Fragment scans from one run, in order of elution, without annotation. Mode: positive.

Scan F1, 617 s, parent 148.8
72.5 (3), 116.6 (22), 119.8 (1), 120.7 (3), 130.5 (10), 134.5 (6), 148.8 (100)

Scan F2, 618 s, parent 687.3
208.0 (5), 224.8 (6), 239.6 (3), 254.6 (4), 268.8 (4), 284.6 (3), 298.9 (6), 300.1 (3), 354.8 (13), 355.7 (11), 356.9 (10), 358.1 (14), 359.4 (3), 360.4 (18), 361.2 (13), 372.8 (2), 387.8 (13), 428.8 (29), 429.7 (50), 430.8 (91), 431.8 (100), 446.6 (4), 447.8 (12), 460.3 (7), 543.5 (2), 550.3 (5), 582.3 (4), 594.7 (2), 598.9 (2), 604.5 (6), 639.6 (5), 642.9 (3), 653.6 (6), 670.3 (4), 673.2 (3), 684.9 (3)

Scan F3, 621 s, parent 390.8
112.5 (5), 148.9 (100), 162.9 (2), 166.6 (43), 180.5 (1), 258.2 (1), 259.2 (3), 260.4 (26), 277.5 (2), 278.6 (84), 358.7 (1)

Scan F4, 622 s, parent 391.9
112.6 (6), 148.8 (64), 149.7 (1), 166.6 (27), 257.3 (2), 258.7 (4), 260.4 (74), 277.0 (1), 277.8 (2), 278.6 (100)

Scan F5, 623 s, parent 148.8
42.7 (2), 72.6 (3), 85.8 (2), 114.8 (1), 116.5 (15), 118.6 (2), 120.7 (2), 123.7 (1), 128.5 (1), 129.8 (5), 130.7 (10), 134.4 (8), 148.8 (100)

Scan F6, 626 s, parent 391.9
112.6 (7), 148.9 (58), 149.9 (2), 162.9 (2), 166.6 (27), 180.7 (1), 258.5 (2), 259.6 (6), 260.4 (48), 261.6 (3), 277.3 (1), 278.6 (100), 279.7 (2)

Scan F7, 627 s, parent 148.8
60.7 (1), 72.9 (2), 85.8 (4), 100.8 (1), 102.0 (1), 106.6 (1), 108.3 (1), 116.5 (12), 129.8 (5), 130.8 (3), 134.5 (2), 148.9 (100)

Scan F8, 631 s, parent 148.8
72.6 (6), 89.0 (2), 102.4 (2), 116.5 (12), 129.5 (1), 130.6 (13), 131.6 (2), 134.3 (6), 145.7 (1), 148.8 (100)

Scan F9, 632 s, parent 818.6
477.0 (99), 532.2 (100), 587.4 (55), 636.7 (50), 786.4 (39), 800.6 (48), 818.9 (61)

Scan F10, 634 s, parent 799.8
369.9 (37), 409.6 (9), 475.3 (36), 573.9 (20), 590.8 (46), 641.9 (100), 646.2 (26), 670.8 (10), 738.8 (46), 755.5 (94), 799.9 (37)

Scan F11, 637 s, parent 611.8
220.8 (4), 238.5 (20), 354.7 (46), 355.8 (36), 356.8 (89), 370.5 (10), 374.5 (11), 382.9 (10), 388.3 (19), 423.7 (11), 443.0 (5), 494.6 (12), 510.6 (10), 531.6 (6), 567.5 (37), 577.8 (12), 578.8 (5), 580.0 (10), 581.0 (53), 581.7 (18), 582.5 (9), 594.0 (9), 611.8 (100)

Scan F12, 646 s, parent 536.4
171.9 (4), 222.6 (2), 223.7 (22), 298.4 (5), 306.0 (7), 311.5 (8), 312.5 (12), 347.6 (15), 361.6 (3), 377.9 (3), 386.4 (31), 395.6 (7), 405.9 (4), 409.5 (38), 423.6 (100), 437.1 (5), 447.8 (3), 476.6 (21), 477.3 (1), 479.9 (11), 490.9 (4), 493.3 (2), 502.3 (24), 503.0 (6), 503.7 (6), 506.0 (16), 507.7 (18), 513.4 (17), 517.2 (17), 518.7 (42), 519.7 (25), 522.8 (2), 527.0 (10), 528.0 (14), 533.4 (2), 536.7 (30)

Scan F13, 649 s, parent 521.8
239.7 (3), 265.2 (1), 283.4 (1), 297.1 (2), 297.9 (1), 333.6 (7), 351.3 (11), 365.7 (4), 381.5 (1), 383.0 (2), 391.9 (4), 395.5 (39), 409.0 (11), 409.7 (100), 414.4 (2), 418.5 (2), 431.7 (2), 450.3 (1), 457.3 (1), 478.3 (2), 494.0 (2), 505.9 (2), 513.0 (1), 518.8 (2), 521.8 (16)

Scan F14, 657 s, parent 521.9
221.8 (2), 239.4 (4), 283.4 (1), 297.3 (6), 299.6 (3), 305.5 (1), 312.7 (2), 326.5 (3), 331.7 (1), 337.1 (2), 349.4 (1), 350.5 (6), 351.4 (4), 365.6 (3), 381.7 (1), 393.1 (1), 395.4 (58), 408.6 (6), 409.6 (100), 455.1 (2), 462.7 (1), 476.4 (2), 477.9 (1), 504.1 (2), 521.8 (10)

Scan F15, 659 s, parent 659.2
490.7 (20), 534.9 (89), 612.7 (33), 627.1 (4), 630.0 (34), 641.0 (38), 644.2 (100), 645.8 (8), 659.2 (86)

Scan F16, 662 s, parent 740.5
349.0 (17), 474.9 (5), 511.9 (17), 569.5 (10), 582.4 (9), 650.8 (12), 654.9 (6), 663.9 (10), 694.7 (10), 722.1 (11), 740.2 (100)

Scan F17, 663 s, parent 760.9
280.8 (9), 282.1 (8), 297.2 (7), 298.4 (96), 299.6 (46), 300.6 (39), 354.8 (12), 355.8 (9), 356.9 (5), 358.4 (16), 360.4 (12), 428.8 (31), 429.7 (18), 430.7 (62), 431.8 (8), 446.1 (6), 448.4 (4), 502.6 (36), 503.8 (39), 504.7 (100), 505.7 (48), 520.8 (5), 742.6 (24), 761.0 (12)

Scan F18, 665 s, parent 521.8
156.8 (2), 221.7 (1), 229.7 (2), 239.0 (2), 265.6 (1), 297.4 (7), 332.4 (1), 333.6 (5), 337.5 (2), 348.7 (3), 349.9 (2), 351.2 (8), 365.3 (4), 367.3 (1), 371.9 (1), 377.4 (4), 381.5 (3), 393.7 (3), 394.8 (4), 395.5 (58), 405.5 (2), 408.6 (1), 409.6 (100), 414.6 (1), 470.3 (2), 476.0 (2), 501.9 (1), 505.6 (3), 510.0 (2), 521.9 (17)

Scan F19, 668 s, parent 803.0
410.4 (18), 412.8 (100), 431.2 (11), 562.1 (36), 624.6 (8), 685.4 (25), 711.6 (17), 714.8 (18), 756.4 (25), 757.5 (5), 773.0 (10), 781.2 (26), 788.6 (21), 803.0 (35)

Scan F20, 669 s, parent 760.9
268.8 (6), 280.9 (12), 281.8 (6), 282.9 (13), 284.5 (8), 298.4 (100), 299.5 (59), 300.5 (47), 301.4 (5), 344.9 (6), 354.2 (5), 356.0 (7), 356.9 (8), 357.9 (6), 358.7 (3), 360.5 (14), 417.0 (16), 428.7 (28), 429.8 (29), 430.7 (70), 431.7 (11), 446.5 (5), 502.6 (42), 503.9 (42), 504.8 (94), 505.9 (12), 741.3 (6), 742.5 (23), 760.9 (16)

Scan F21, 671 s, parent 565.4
270.8 (12), 300.2 (20), 325.8 (36), 328.8 (27), 338.0 (24), 368.2 (18), 376.0 (58), 377.6 (6), 399.5 (17), 402.7 (28), 404.8 (20), 417.0 (21), 428.3 (88), 435.1 (30), 437.6 (46), 438.6 (82), 439.3 (18), 445.7 (51), 454.0 (37), 461.0 (19), 462.2 (100), 480.7 (37), 490.9 (37), 492.8 (21), 493.9 (29), 498.3 (34), 500.1 (73), 505.9 (65), 507.8 (16), 517.3 (16), 521.6 (32), 533.2 (33), 547.7 (68), 549.1 (36)

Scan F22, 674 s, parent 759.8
266.6 (8), 268.0 (5), 268.8 (3), 280.8 (20), 282.1 (16), 282.9 (9), 283.7 (5), 297.0 (2), 298.5 (100), 299.6 (51), 300.5 (19), 312.3 (2), 341.0 (5), 354.8 (9), 355.8 (5), 356.9 (3), 358.3 (14), 359.5 (17), 360.3 (6), 414.7 (5), 415.8 (2), 416.8 (4), 428.8 (32), 429.7 (41), 430.8 (17), 502.6 (54), 503.6 (96), 504.7 (35), 725.9 (2), 741.5 (13), 757.8 (4), 759.8 (6)

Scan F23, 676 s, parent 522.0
253.7 (2), 283.9 (2), 297.3 (6), 301.3 (1), 333.6 (2), 335.3 (1), 350.2 (1), 351.3 (9), 365.4 (2), 381.6 (2), 390.7 (5), 395.5 (36), 409.6 (100), 435.9 (2), 449.9 (3), 472.2 (1), 475.8 (2), 493.1 (1), 520.0 (2), 521.9 (31)

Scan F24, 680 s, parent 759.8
266.8 (9), 268.8 (3), 280.9 (21), 281.9 (8), 282.8 (7), 283.7 (4), 293.1 (2), 297.5 (8), 298.5 (100), 299.6 (58), 300.5 (16), 312.7 (3), 346.3 (2), 354.7 (12), 355.7 (5), 356.9 (3), 358.5 (18), 359.5 (12), 360.5 (7), 414.9 (13), 428.8 (22), 429.7 (26), 430.7 (20), 445.8 (3), 461.2 (3), 502.8 (50), 503.7 (76), 504.7 (33), 519.0 (2), 641.9 (2), 741.6 (21), 742.6 (4), 758.1 (3), 759.9 (7)

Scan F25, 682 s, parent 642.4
399.5 (26), 529.7 (59), 551.8 (28), 561.4 (87), 563.2 (16), 593.0 (80), 628.2 (100)

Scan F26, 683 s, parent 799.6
309.4 (8), 408.7 (26), 426.1 (4), 515.9 (42), 605.8 (51), 645.7 (48), 655.8 (20), 669.1 (34), 673.4 (12), 710.6 (20), 720.0 (100), 724.0 (22), 739.1 (25), 739.7 (9), 756.0 (16), 784.5 (26)

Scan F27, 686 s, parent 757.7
238.5 (2), 241.0 (2), 264.9 (6), 266.7 (11), 280.8 (1), 282.5 (10), 296.2 (3), 296.9 (4), 298.4 (100), 311.3 (3), 312.5 (10), 325.3 (2), 340.7 (6), 341.7 (3), 344.5 (2), 354.6 (10), 357.8 (13), 358.5 (39), 414.7 (10), 427.3 (2), 428.8 (39), 445.9 (5), 502.6 (49), 533.0 (6), 534.2 (5), 589.3 (3), 713.8 (3), 739.6 (3), 750.9 (7), 757.8 (9)

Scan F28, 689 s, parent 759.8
266.5 (16), 268.9 (4), 280.9 (15), 281.7 (4), 282.9 (11), 295.9 (5), 297.8 (4), 298.5 (99), 299.6 (50), 300.6 (17), 313.6 (5), 354.7 (7), 355.8 (6), 358.0 (5), 358.6 (12), 359.6 (10), 360.4 (5), 368.8 (3), 373.3 (3), 414.9 (5), 416.7 (2), 428.7 (29), 429.8 (45), 430.6 (19), 445.7 (3), 502.7 (55), 503.7 (100), 504.8 (34), 519.8 (3), 536.2 (2), 735.6 (4), 741.7 (14), 742.8 (5)

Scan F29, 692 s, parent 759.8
265.8 (4), 266.8 (12), 280.8 (21), 282.0 (13), 282.8 (2), 283.6 (7), 285.6 (8), 294.7 (4), 298.5 (70), 299.6 (43), 300.5 (14), 312.8 (3), 343.3 (3), 354.9 (5), 356.7 (3), 357.8 (4), 358.5 (18), 359.5 (11), 360.4 (10), 388.4 (2), 414.9 (2), 428.7 (28), 429.8 (50), 430.7 (12), 460.4 (5), 502.8 (77), 503.7 (100), 504.7 (37), 653.8 (3), 741.5 (10), 742.6 (9), 758.0 (5), 759.7 (4)

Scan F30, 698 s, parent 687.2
228.6 (2), 270.0 (3), 281.5 (1), 284.6 (2), 286.6 (2), 296.7 (1), 341.8 (1), 354.8 (4), 355.8 (2), 357.5 (7), 358.4 (9), 359.4 (1), 360.3 (8), 361.5 (3), 371.7 (6), 372.8 (1), 388.3 (2), 428.4 (7), 429.7 (48), 430.7 (34), 431.7 (56), 445.7 (2), 446.6 (4), 449.8 (2), 461.1 (1), 462.3 (1), 471.8 (4), 491.7 (3), 557.8 (5), 641.6 (1), 669.5 (3), 686.8 (100)

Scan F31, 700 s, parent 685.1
238.4 (3), 284.7 (6), 298.2 (2), 354.6 (10), 355.7 (6), 358.3 (17), 359.5 (17), 371.7 (2), 428.8 (79), 429.7 (100), 444.6 (2), 445.9 (4), 459.9 (1), 650.6 (3), 666.4 (2), 667.4 (2), 684.8 (49)

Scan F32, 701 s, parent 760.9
268.8 (5), 280.9 (11), 282.9 (13), 284.6 (11), 298.5 (94), 299.5 (41), 300.4 (50), 301.5 (11), 354.7 (9), 358.4 (6), 359.3 (13), 360.3 (11), 414.4 (5), 416.3 (5), 428.8 (23), 429.8 (34), 430.8 (56), 431.7 (26), 446.9 (5), 448.2 (4), 502.8 (46), 503.8 (44), 504.7 (100), 505.6 (30), 715.9 (5), 742.5 (25), 743.5 (8), 761.0 (22)

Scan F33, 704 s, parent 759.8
222.8 (3), 266.7 (6), 267.7 (4), 280.8 (9), 281.8 (4), 282.8 (7), 284.7 (6), 296.8 (3), 298.4 (100), 299.5 (63), 300.5 (33), 312.6 (9), 341.7 (2), 354.6 (4), 356.0 (3), 356.8 (7), 358.3 (17), 359.4 (15), 360.4 (7), 414.8 (2), 415.9 (5), 428.8 (47), 429.8 (29), 430.8 (22), 461.3 (3), 462.4 (2), 502.7 (53), 503.7 (99), 504.7 (35), 519.7 (3), 726.9 (5), 741.5 (14), 758.0 (6), 759.9 (2)

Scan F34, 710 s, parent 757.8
248.6 (1), 265.5 (3), 266.9 (4), 280.9 (4), 282.4 (23), 284.6 (2), 297.4 (6), 298.3 (93), 312.2 (4), 340.6 (4), 354.8 (13), 357.8 (1), 358.5 (27), 372.2 (2), 400.1 (2), 414.7 (23), 428.7 (40), 444.4 (4), 459.9 (4), 502.6 (100), 518.7 (2), 539.3 (4), 675.4 (5), 724.4 (2), 757.8 (3)

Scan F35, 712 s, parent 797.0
313.8 (15), 647.6 (5), 681.8 (7), 716.7 (37), 738.0 (100), 751.0 (2)

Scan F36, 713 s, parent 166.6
98.8 (3), 104.7 (6), 106.9 (1), 108.7 (2), 109.9 (1), 110.7 (1), 119.5 (4), 120.9 (5), 122.6 (2), 133.4 (3), 138.8 (8), 147.4 (2), 148.7 (54), 149.6 (3), 152.5 (10), 166.8 (100)

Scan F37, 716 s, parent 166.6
92.6 (6), 99.8 (5), 107.9 (3), 110.4 (4), 119.8 (18), 120.8 (8), 122.7 (4), 124.6 (3), 133.5 (3), 134.5 (12), 138.3 (3), 139.0 (3), 147.1 (1), 148.1 (10), 148.7 (57), 149.4 (4), 152.4 (11), 166.8 (100)

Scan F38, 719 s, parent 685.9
238.8 (3), 325.9 (2), 354.8 (6), 355.8 (5), 356.8 (2), 358.6 (23), 359.5 (10), 360.4 (10), 428.8 (63), 429.8 (100), 430.8 (44), 444.8 (5), 651.8 (3), 667.5 (6), 685.7 (15)

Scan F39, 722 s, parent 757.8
238.3 (3), 264.8 (2), 266.8 (16), 280.8 (12), 282.2 (9), 284.6 (9), 297.1 (9), 298.5 (100), 312.1 (2), 312.7 (4), 324.9 (2), 344.4 (5), 354.6 (3), 356.8 (5), 358.3 (25), 375.6 (3), 414.7 (7), 428.7 (43), 430.6 (5), 445.2 (1), 460.3 (3), 502.7 (99), 518.7 (2), 534.3 (1), 636.6 (1), 739.8 (5), 740.5 (3), 757.9 (8)

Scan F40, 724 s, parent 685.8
238.2 (5), 298.0 (2), 325.3 (2), 354.7 (10), 355.8 (9), 356.8 (4), 358.5 (12), 359.5 (14), 360.3 (8), 372.5 (7), 373.4 (2), 428.7 (72), 429.7 (100), 430.8 (58), 445.5 (5), 447.3 (4), 448.3 (2), 461.5 (4), 667.0 (7), 667.8 (5), 683.4 (4), 684.1 (6), 685.8 (16)

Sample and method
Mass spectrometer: LCQ Advantage
Run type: medium control
Treatment: untreated
Study: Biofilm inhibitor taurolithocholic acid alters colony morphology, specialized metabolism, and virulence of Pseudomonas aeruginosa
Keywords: Bile acids, biofilms, taurolithocholic acid
